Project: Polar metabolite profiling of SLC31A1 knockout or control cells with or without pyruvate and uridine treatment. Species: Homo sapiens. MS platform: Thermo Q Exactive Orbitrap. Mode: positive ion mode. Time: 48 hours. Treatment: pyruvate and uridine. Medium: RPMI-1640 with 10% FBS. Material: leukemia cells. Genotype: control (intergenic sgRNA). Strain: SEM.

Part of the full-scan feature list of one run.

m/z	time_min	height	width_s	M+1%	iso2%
271.092	8.00	2.6e5	24	-	-
258.061	8.00	2.3e5	63	-	-
192.122	8.00	2.0e5	21	-	-
471.112	8.00	1.7e5	9	-	-
377.117	8.00	1.6e5	60	-	-
302.052	8.00	1.3e5	7	-	-
297.097	8.00	1.2e5	10	-	-
502.120	8.00	1.1e5	16	-	-
305.001	8.00	9.6e4	10	-	-
279.058	8.00	6.1e4	10	-	-
173.021	8.02	2.5e5	12	-	-
295.084	8.02	1.8e5	37	-	-
602.155	8.02	1.4e5	25	-	-
199.071	8.02	1.3e5	22	-	-
192.065	8.02	1.1e5	18	-	-
297.068	8.02	8.2e4	28	-	-
165.066	8.02	7.8e4	36	-	-
221.085	8.02	6.3e4	43	-	-
451.118	8.02	5.6e4	13	-	-
719.053	8.04	2.9e5	9	-	-
810.127	8.04	2.6e5	15	25	-
446.052	8.04	2.6e5	9	-	-
707.069	8.04	2.2e5	9	-	-
366.114	8.04	1.8e5	10	-	-
342.043	8.04	1.8e5	9	-	-
499.056	8.04	1.8e5	9	-	-
497.058	8.04	1.7e5	6	-	-
494.150	8.04	1.4e5	15	-	-
177.043	8.04	1.4e5	9	-	-
98.984	8.04	1.3e5	10	-	-
129.066	8.04	1.3e5	25	-	-
391.052	8.04	1.1e5	6	-	-
143.045	8.04	8.8e4	37	-	-
413.065	8.04	7.5e4	48	-	-
285.013	8.04	7.4e4	7	-	-
442.058	8.04	7.2e4	6	-	-
340.046	8.07	3.8e5	9	-	-
566.132	8.07	3.6e5	16	30	-
363.091	8.07	3.1e5	22	-	-
239.066	8.07	2.9e5	51	-	-
336.052	8.07	2.6e5	9	-	-
185.044	8.07	2.6e5	30	-	-
444.055	8.07	2.1e5	9	-	-
179.040	8.07	1.6e5	7	-	-
139.039	8.07	1.5e5	33	-	-
285.046	8.07	1.5e5	10	-	-
448.049	8.07	1.4e5	9	-	-
106.086	8.07	1.4e5	40	-	-
721.049	8.07	1.3e5	6	-	-
200.055	8.07	1.2e5	67	-	-
245.113	8.07	1.2e5	31	-	-
334.112	8.07	1.2e5	51	-	-
127.050	8.07	1.1e5	42	-	-
501.053	8.07	9.9e4	6	-	-
283.049	8.07	9.2e4	7	-	-
572.143	8.07	8.7e4	22	-	-
383.091	8.07	8.3e4	13	-	-
544.151	8.07	8.2e4	13	-	-
180.087	8.07	8.0e4	27	-	-
287.087	8.07	7.7e4	57	-	-
248.124	8.07	7.2e4	78	-	-
203.074	8.07	7.0e4	15	-	-
79.229	8.07	6.5e4	6	-	-
374.106	8.07	6.4e4	66	-	-
370.132	8.07	6.3e4	43	-	-
491.100	8.07	6.2e4	22	-	-
194.102	8.07	5.6e4	22	-	-
190.071	8.09	3.1e5	48	-	-
142.050	8.09	2.5e5	25	-	-
193.047	8.09	2.1e5	22	-	-
206.102	8.09	1.7e5	31	-	-
336.072	8.09	1.7e5	18	-	-
364.123	8.09	1.6e5	70	-	-
227.102	8.09	1.6e5	27	-	-
333.080	8.09	1.5e5	22	-	-
146.045	8.09	1.2e5	43	-	-
205.090	8.09	1.1e5	33	-	-
359.038	8.09	1.1e5	12	-	-
304.113	8.09	1.1e5	40	-	-
582.127	8.09	1.0e5	27	-	-
284.097	8.09	9.4e4	31	-	-
115.039	8.09	8.6e4	7	-	-
158.045	8.09	8.5e4	33	-	-
181.061	8.09	8.5e4	18	-	-
171.040	8.09	8.1e4	42	-	-
140.034	8.09	7.3e4	52	-	-
399.086	8.09	7.2e4	22	-	-
291.118	8.09	6.3e4	34	-	-
355.063	8.09	6.2e4	21	-	-
410.071	8.12	2.9e5	13	-	-
259.092	8.12	2.7e5	19	-	-
315.080	8.12	2.6e5	16	-	-
218.066	8.12	2.4e5	27	-	-
192.062	8.12	2.2e5	21	-	-
308.077	8.12	2.2e5	13	-	-
174.076	8.12	2.1e5	63	-	-
408.112	8.12	1.9e5	37	-	-
214.032	8.12	1.9e5	27	-	-
147.029	8.12	1.7e5	12	-	-
242.066	8.12	1.2e5	39	-	-
287.075	8.12	1.1e5	15	-	-
227.066	8.12	1.1e5	52	-	-
405.112	8.12	9.2e4	55	-	-
378.101	8.12	9.0e4	40	-	-
230.186	8.12	8.2e4	16	-	-
129.018	8.12	8.1e4	9	-	-
173.044	8.12	7.8e4	42	-	-
318.080	8.12	7.8e4	28	-	-
409.075	8.12	7.7e4	7	-	-
192.034	8.12	7.4e4	18	-	-
168.011	8.12	7.3e4	10	-	-
364.067	8.12	6.5e4	12	-	-
157.049	8.12	5.7e4	18	-	-
231.050	8.12	5.7e4	10	-	-
155.034	8.12	5.5e4	27	-	-
304.065	8.14	3.9e5	16	-	-
291.051	8.14	2.9e5	13	-	-
160.060	8.14	2.1e5	28	-	-
208.081	8.14	2.1e5	37	-	-
188.092	8.14	1.6e5	19	-	-
482.094	8.14	1.6e5	12	-	-
264.071	8.14	1.6e5	42	-	-
313.033	8.14	1.4e5	15	-	-
320.096	8.14	1.1e5	46	-	-
290.055	8.14	6.7e4	9	-	-
286.055	8.14	4.9e4	12	-	-
261.071	8.17	1.1e5	25	-	-
251.051	8.17	6.7e4	17	-	-
216.086	8.19	3.3e5	24	-	-
260.076	8.19	3.0e5	49	-	-
232.043	8.19	2.8e5	24	-	-
407.080	8.19	1.7e5	30	-	-
303.068	8.19	1.4e5	21	-	-
176.055	8.19	1.3e5	24	-	-
329.097	8.19	1.1e5	24	-	-
352.122	8.19	9.8e4	66	-	-
134.081	8.19	9.6e4	21	-	-
358.053	8.19	9.5e4	16	-	-
387.089	8.19	9.2e4	79	-	-
194.085	8.19	8.8e4	91	-	-
292.066	8.19	8.3e4	42	-	-
172.116	8.19	7.3e4	36	-	-
241.082	8.19	6.8e4	18	-	-
182.045	8.19	6.7e4	33	-	-
343.112	8.19	6.4e4	23	-	-
410.082	8.19	5.8e4	6	-	-
257.065	8.19	5.8e4	7	-	-
263.087	8.22	2.1e5	24	21	-
666.129	8.22	1.6e5	13	-	-
203.056	8.22	1.3e5	25	-	-
273.058	8.22	1.2e5	24	-	-
270.108	8.22	1.1e5	30	-	-
279.090	8.22	7.3e4	24	-	-
304.102	8.22	6.5e4	14	-	-
290.098	8.22	5.8e4	13	-	-
472.238	8.22	5.7e4	8	-	-
302.086	8.24	6.1e4	18	-	-
238.092	8.27	2.6e5	25	-	-
322.105	8.27	9.1e4	8	-	-
314.084	8.27	8.4e4	12	-	-
246.108	8.27	6.9e4	33	-	-
212.055	8.27	6.6e4	21	-	-
138.076	8.27	4.8e4	11	-	-
347.057	8.29	3.0e5	18	-	-
123.989	8.29	1.1e5	17	-	-
234.076	8.29	7.9e4	12	-	-
401.068	8.29	7.9e4	51	-	-
372.091	8.29	5.7e4	24	-	-
247.140	8.32	2.9e5	17	-	-
274.092	8.32	1.8e5	23	-	-
267.118	8.32	1.5e5	30	-	-
340.076	8.32	1.3e5	12	-	-
361.074	8.32	9.4e4	24	-	-
317.047	8.32	8.8e4	15	-	-
456.069	8.32	8.1e4	15	-	-
344.107	8.32	6.8e4	14	-	-
405.099	8.34	1.9e5	31	-	-
342.101	8.34	1.8e5	25	-	-
303.101	8.34	7.3e4	17	-	-
628.130	8.34	6.3e4	12	-	-
434.094	8.34	5.5e4	21	-	-
319.063	8.37	2.4e5	21	-	-
231.047	8.37	1.5e5	9	-	-
584.144	8.37	1.3e5	20	-	-
348.139	8.37	9.5e4	18	-	-
349.122	8.37	9.0e4	42	-	-
384.102	8.37	8.4e4	12	-	-
205.118	8.37	8.0e4	14	-	-
225.048	8.37	8.0e4	11	-	-
346.123	8.37	7.1e4	14	-	-
314.097	8.37	5.3e4	14	-	-
228.050	8.39	8.7e4	34	-	-
320.107	8.39	6.7e4	33	-	-
444.378	8.39	4.4e4	9	-	-
332.096	8.42	1.3e5	34	-	-
191.103	8.42	1.1e5	25	-	-
186.095	8.42	1.0e5	16	-	-
178.123	8.42	7.4e4	31	-	-
349.075	8.42	5.5e4	12	-	-
161.092	8.42	5.4e4	9	-	-
391.097	8.42	4.9e4	8	-	-
380.081	8.42	4.0e4	11	-	-
394.104	8.44	2.8e5	18	26	-
310.112	8.44	2.1e5	16	-	-
196.073	8.44	2.1e5	24	-	-
512.160	8.44	1.6e5	13	-	-
197.056	8.44	1.6e5	12	-	-
274.056	8.44	1.3e5	14	-	-
431.057	8.44	1.1e5	16	-	-
595.112	8.44	1.0e5	17	-	-
435.116	8.44	7.5e4	9	-	-
333.059	8.44	6.8e4	6	-	-
177.160	8.44	6.1e4	34	-	-
199.060	8.44	6.0e4	12	-	-
285.108	8.44	5.4e4	8	-	-
263.123	8.44	5.3e4	15	-	-
204.106	8.44	5.1e4	10	-	-
556.147	8.47	1.3e5	13	-	-
460.145	8.47	1.0e5	6	-	-
412.144	8.47	9.1e4	10	-	-
124.073	8.47	8.4e4	12	-	-
379.133	8.47	8.3e4	67	-	-
330.129	8.47	8.0e4	25	-	-
530.171	8.47	6.4e4	7	-	-
357.139	8.47	5.9e4	24	-	-
107.065	8.49	3.9e5	10	-	-
78.067	8.49	3.6e5	10	-	-
296.096	8.49	3.5e5	57	-	-
337.086	8.49	2.0e5	12	-	-
218.113	8.49	1.8e5	18	-	-
338.097	8.49	8.0e4	18	-	-
288.055	8.49	7.4e4	12	-	-
461.357	8.49	6.6e4	30	-	-
165.051	8.49	5.8e4	24	-	-
328.113	8.49	5.8e4	10	-	-
205.082	8.49	5.6e4	17	-	-
385.051	8.49	5.2e4	6	-	-
115.050	8.49	5.2e4	7	-	-
276.118	8.49	4.1e4	6	-	-
363.069	8.52	2.9e5	10	-	-
358.114	8.52	2.8e5	9	-	-
524.160	8.52	2.1e5	13	-	-
196.064	8.52	1.2e5	15	-	-
211.019	8.52	1.0e5	13	-	-
394.132	8.52	8.9e4	16	-	-
322.123	8.52	8.5e4	9	-	-
542.171	8.52	7.3e4	13	-	-
136.022	8.52	6.7e4	15	-	-
157.050	8.52	6.6e4	9	-	-
379.043	8.52	6.0e4	6	-	-
357.117	8.52	5.6e4	7	-	-
207.124	8.52	4.3e4	10	-	-
176.092	8.54	2.6e5	12	-	-
424.143	8.54	1.2e5	18	-	-
540.156	8.54	9.3e4	12	-	-
510.144	8.54	9.0e4	15	-	-
88.112	8.54	5.9e4	12	-	-
427.098	8.54	5.0e4	9	-	-
171.186	8.54	4.7e4	13	-	-
313.143	8.54	4.7e4	12	-	-
228.232	8.54	4.3e4	10	-	-
110.071	8.57	4.0e5	18	-	-
294.109	8.57	2.9e5	10	-	-
568.148	8.57	1.9e5	13	-	-
105.110	8.57	1.5e5	34	-	-
157.074	8.57	1.3e5	15	-	-
293.010	8.57	1.3e5	15	-	-
375.197	8.57	1.0e5	13	-	-
172.133	8.57	9.1e4	39	-	-
420.317	8.57	8.8e4	39	-	-
356.071	8.57	8.5e4	15	-	-
306.098	8.57	8.3e4	12	-	-
371.040	8.57	7.9e4	13	-	-
117.076	8.57	7.1e4	9	-	-
261.108	8.57	7.0e4	28	-	-
401.212	8.57	6.0e4	22	-	-
164.091	8.59	2.9e5	21	-	-
367.037	8.59	2.2e5	10	-	-
175.072	8.59	2.1e5	12	-	-
181.097	8.59	1.7e5	39	-	-
290.134	8.59	1.0e5	10	-	-
368.117	8.59	8.7e4	31	-	-
95.060	8.59	6.3e4	25	-	-
332.145	8.59	6.1e4	15	-	-
158.165	8.59	5.9e4	12	-	-
135.095	8.62	3.3e5	13	-	-
463.088	8.62	1.8e5	12	-	-
159.185	8.62	6.8e4	25	-	-
212.212	8.62	4.7e4	10	-	-
164.067	8.64	2.6e5	30	-	-
133.074	8.64	1.3e5	12	-	-
365.070	8.64	1.2e5	16	-	-
287.076	8.64	1.1e5	16	-	-
71.072	8.64	9.7e4	9	-	-
296.065	8.64	7.0e4	6	-	-
358.071	8.64	6.9e4	9	-	-
309.226	8.64	6.2e4	30	-	-
139.018	8.64	5.6e4	16	-	-
189.196	8.67	3.4e5	54	-	-
666.129	8.67	2.8e5	15	26	-
251.124	8.67	2.1e5	19	-	-
123.040	8.67	1.8e5	28	-	-
284.106	8.67	1.3e5	9	-	-
362.083	8.67	1.1e5	7	-	-
132.082	8.67	9.1e4	10	-	-
432.142	8.67	8.5e4	9	-	-
421.334	8.67	7.7e4	46	-	-
157.061	8.67	6.6e4	34	-	-
161.165	8.67	6.2e4	30	-	-
387.053	8.67	5.7e4	10	-	-
259.107	8.69	3.7e5	15	-	-
86.096	8.69	1.6e5	12	-	-
265.111	8.69	1.2e5	30	-	-
526.140	8.69	1.1e5	7	-	-
75.100	8.69	5.5e4	10	-	-
430.107	8.72	4.0e5	25	23	-
442.127	8.72	3.1e5	6	-	-
98.984	8.72	1.8e5	10	-	-
71.073	8.72	1.2e5	6	-	-
141.139	8.72	9.5e4	49	-	-
368.097	8.74	3.4e5	9	-	-
373.053	8.74	2.7e5	10	-	-
431.078	8.74	1.7e5	22	-	-
480.114	8.74	1.6e5	15	-	-
230.079	8.74	1.3e5	7	-	-
450.104	8.74	1.2e5	12	-	-
131.081	8.74	1.1e5	16	-	-
188.103	8.74	1.0e5	12	-	-
409.096	8.74	7.9e4	15	-	-
334.111	8.74	6.9e4	21	-	-
431.092	8.74	6.7e4	12	-	-
115.123	8.74	6.7e4	49	-	-
291.069	8.77	3.3e5	18	-	-
275.076	8.77	3.3e5	36	-	-
319.063	8.77	3.3e5	19	-	-
148.004	8.77	2.5e5	18	-	-
261.059	8.77	2.4e5	18	-	-
405.099	8.77	2.2e5	21	-	-
333.064	8.77	2.2e5	24	-	-
143.048	8.77	1.7e5	15	-	-
611.081	8.77	1.5e5	15	-	-
396.111	8.77	1.4e5	40	-	-
230.027	8.77	1.4e5	16	-	-
201.051	8.77	1.4e5	10	-	-
438.094	8.77	1.3e5	22	-	-
282.081	8.77	1.2e5	21	-	-
285.058	8.77	1.2e5	21	-	-
377.070	8.77	1.1e5	30	-	-
246.061	8.77	1.1e5	24	-	-
350.107	8.77	1.1e5	39	-	-
208.045	8.77	1.1e5	15	-	-
273.018	8.77	9.9e4	6	-	-
736.097	8.77	7.8e4	10	-	-
334.123	8.77	7.4e4	10	-	-
274.055	8.77	6.4e4	16	-	-
248.076	8.79	3.9e5	33	-	-
232.042	8.79	3.5e5	16	-	-
168.011	8.79	3.4e5	12	-	-
306.081	8.79	2.1e5	25	-	-
237.006	8.79	1.9e5	18	-	-
773.069	8.79	1.9e5	7	-	-
319.076	8.79	1.7e5	18	-	-
315.069	8.79	1.6e5	12	-	-
398.031	8.79	1.5e5	9	-	-
284.097	8.79	1.4e5	36	-	-
523.047	8.79	1.3e5	7	-	-
447.111	8.79	1.3e5	51	-	-
321.079	8.79	1.1e5	40	-	-
376.050	8.79	1.0e5	6	-	-
215.055	8.79	9.9e4	9	-	-
214.032	8.79	8.7e4	9	-	-
119.045	8.79	8.0e4	13	-	-
233.113	8.79	7.4e4	13	-	-
412.097	8.79	7.4e4	10	-	-
388.085	8.79	6.4e4	16	-	-
351.009	8.82	3.5e5	12	-	-
486.071	8.82	3.5e5	18	-	-
249.060	8.82	2.6e5	10	-	-
433.107	8.82	2.5e5	33	-	-
314.107	8.82	2.1e5	10	-	-
408.112	8.82	1.9e5	25	-	-
374.129	8.82	1.9e5	9	-	-
501.065	8.82	1.8e5	7	-	-
380.117	8.82	1.8e5	47	-	-
267.118	8.82	1.8e5	18	-	-
176.055	8.82	1.4e5	18	-	-
414.059	8.82	1.3e5	22	-	-
279.070	8.82	1.2e5	27	-	-
127.021	8.82	1.1e5	15	-	-
485.073	8.82	1.0e5	24	-	-
243.049	8.82	1.0e5	18	-	-
405.112	8.82	9.9e4	44	-	-
279.158	8.82	9.5e4	80	-	-
308.097	8.82	9.4e4	12	-	-
277.074	8.82	9.0e4	13	-	-
137.059	8.82	8.5e4	10	-	-
351.055	8.82	8.2e4	13	-	-
180.087	8.82	8.0e4	24	-	-
72.081	8.84	2.9e5	18	-	-
324.091	8.84	2.9e5	39	-	-
